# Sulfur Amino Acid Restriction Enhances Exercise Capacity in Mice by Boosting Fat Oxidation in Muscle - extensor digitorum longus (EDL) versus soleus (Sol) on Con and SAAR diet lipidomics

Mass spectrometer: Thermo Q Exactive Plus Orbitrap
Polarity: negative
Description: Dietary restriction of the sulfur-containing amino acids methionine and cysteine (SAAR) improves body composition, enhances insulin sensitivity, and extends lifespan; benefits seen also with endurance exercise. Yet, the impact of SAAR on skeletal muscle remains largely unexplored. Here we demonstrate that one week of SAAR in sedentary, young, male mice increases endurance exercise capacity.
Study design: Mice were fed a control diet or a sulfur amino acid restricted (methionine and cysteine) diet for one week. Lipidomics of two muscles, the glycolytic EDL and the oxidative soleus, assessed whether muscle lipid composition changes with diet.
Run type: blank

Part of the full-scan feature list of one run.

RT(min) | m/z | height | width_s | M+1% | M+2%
9.80 | 379.247 | 1.6e4 | 10 | - | -
9.80 | 327.291 | 1.4e4 | 16 | - | -
9.80 | 681.980 | 1.3e4 | 29 | - | -
9.80 | 339.869 | 1.3e4 | 37 | - | -
9.80 | 237.077 | 1.3e4 | 25 | - | -
9.80 | 743.380 | 1.3e4 | 22 | - | -
9.80 | 269.103 | 1.2e4 | 44 | - | -
9.80 | 383.168 | 1.1e4 | 7 | - | -
9.82 | 737.641 | 4.7e4 | 13 | 49 | -
9.82 | 333.229 | 3.5e4 | 12 | - | -
9.82 | 553.911 | 2.3e4 | 102 | - | -
9.82 | 453.205 | 1.9e4 | 121 | - | -
9.82 | 713.598 | 1.9e4 | 16 | - | -
9.82 | 248.080 | 1.8e4 | 124 | - | -
9.82 | 238.870 | 1.7e4 | 127 | - | -
9.82 | 264.853 | 1.7e4 | 127 | - | -
9.82 | 219.892 | 1.4e4 | 34 | - | -
9.82 | 581.479 | 1.4e4 | 28 | - | -
9.82 | 388.044 | 1.4e4 | 6 | - | -
9.82 | 444.910 | 1.2e4 | 23 | - | -
9.82 | 318.830 | 1.2e4 | 9 | - | -
9.82 | 707.958 | 1.2e4 | 9 | - | -
9.82 | 418.902 | 1.0e4 | 17 | - | -
9.85 | 239.060 | 1.7e4 | 16 | - | -
9.87 | 597.401 | 6.2e4 | 30 | - | -
9.87 | 857.570 | 4.1e4 | 12 | 66 | -
9.87 | 358.946 | 2.3e4 | 150 | - | -
9.87 | 200.859 | 1.7e4 | 118 | - | -
9.87 | 288.877 | 1.4e4 | 14 | - | -
9.87 | 287.223 | 1.2e4 | 14 | - | -
9.89 | 521.266 | 4.3e4 | 10 | - | -
9.89 | 240.871 | 2.4e4 | 152 | - | -
9.89 | 202.904 | 1.8e4 | 96 | - | -
9.89 | 263.890 | 1.5e4 | 80 | - | -
9.89 | 282.953 | 1.1e4 | 13 | - | -
9.92 | 486.453 | 2.6e4 | 12 | - | -
9.92 | 706.959 | 2.5e4 | 102 | - | -
9.92 | 437.209 | 2.3e4 | 140 | - | -
9.92 | 501.206 | 1.9e4 | 124 | - | -
9.92 | 613.396 | 1.7e4 | 9 | - | -
9.92 | 453.359 | 1.4e4 | 12 | - | -
9.92 | 568.125 | 1.2e4 | 7 | - | -
9.94 | 383.317 | 4.2e4 | 13 | - | -
9.94 | 548.162 | 2.4e4 | 60 | - | -
9.94 | 258.921 | 2.4e4 | 154 | - | -
9.94 | 255.693 | 1.9e4 | 66 | - | -
9.94 | 321.814 | 1.8e4 | 20 | - | -
9.94 | 257.688 | 1.7e4 | 66 | - | -
9.94 | 289.033 | 1.7e4 | 108 | - | -
9.94 | 220.936 | 1.6e4 | 120 | - | -
9.94 | 463.234 | 1.6e4 | 10 | - | -
9.94 | 263.772 | 1.5e4 | 63 | - | -
9.94 | 297.171 | 1.5e4 | 53 | - | -
9.94 | 720.590 | 1.4e4 | 26 | - | -
9.97 | 439.379 | 3.0e4 | 9 | - | -
9.97 | 212.911 | 2.5e4 | 185 | - | -
9.97 | 691.963 | 2.4e4 | 104 | - | -
9.97 | 579.394 | 2.1e4 | 10 | - | -
9.97 | 863.066 | 2.0e4 | 9 | - | -
9.97 | 403.197 | 1.4e4 | 26 | - | -
9.99 | 703.022 | 3.4e4 | 93 | - | -
9.99 | 500.368 | 3.0e4 | 10 | - | -
9.99 | 716.219 | 2.9e4 | 10 | - | -
9.99 | 204.904 | 2.9e4 | 99 | - | -
9.99 | 341.966 | 2.7e4 | 36 | - | -
9.99 | 598.405 | 2.4e4 | 23 | - | -
9.99 | 302.939 | 2.2e4 | 137 | - | -
9.99 | 333.156 | 2.2e4 | 64 | - | -
9.99 | 362.982 | 2.0e4 | 123 | - | -
9.99 | 265.217 | 2.0e4 | 9 | - | -
10.01 | 485.348 | 6.1e4 | 10 | - | -
10.01 | 755.651 | 5.1e4 | 6 | 41 | -
10.01 | 797.572 | 4.9e4 | 7 | - | -
10.01 | 945.790 | 4.8e4 | 10 | - | -
10.01 | 844.472 | 4.4e4 | 7 | - | -
10.01 | 403.264 | 3.9e4 | 13 | - | -
10.01 | 215.005 | 3.0e4 | 156 | - | -
10.01 | 341.161 | 2.9e4 | 4 | - | -
10.01 | 259.082 | 2.8e4 | 19 | - | -
10.04 | 405.264 | 5.6e4 | 8 | - | -
10.04 | 743.270 | 5.4e4 | 8 | - | -
10.04 | 245.895 | 5.2e4 | 28 | - | -
10.04 | 769.666 | 5.0e4 | 10 | - | -
10.06 | 409.368 | 6.2e4 | 13 | - | -
10.06 | 766.561 | 2.1e4 | 10 | - | -
10.08 | 865.632 | 5.4e4 | 13 | 53 | -
10.08 | 799.529 | 5.2e4 | 11 | - | -
10.08 | 803.578 | 3.9e4 | 10 | 74 | -
10.08 | 221.852 | 2.9e4 | 39 | - | -
10.08 | 793.540 | 2.6e4 | 17 | - | -
10.08 | 323.150 | 2.4e4 | 14 | - | -
10.11 | 497.421 | 6.2e4 | 11 | - | -
10.11 | 832.648 | 5.6e4 | 8 | - | -
10.11 | 819.583 | 5.5e4 | 8 | - | -
10.11 | 824.467 | 2.9e4 | 10 | - | -
10.11 | 523.437 | 2.1e4 | 68 | - | -
10.11 | 281.139 | 1.5e4 | 11 | - | -
10.13 | 816.532 | 6.2e4 | 8 | - | -
10.13 | 829.665 | 5.4e4 | 6 | - | -
10.13 | 800.533 | 5.3e4 | 11 | - | -
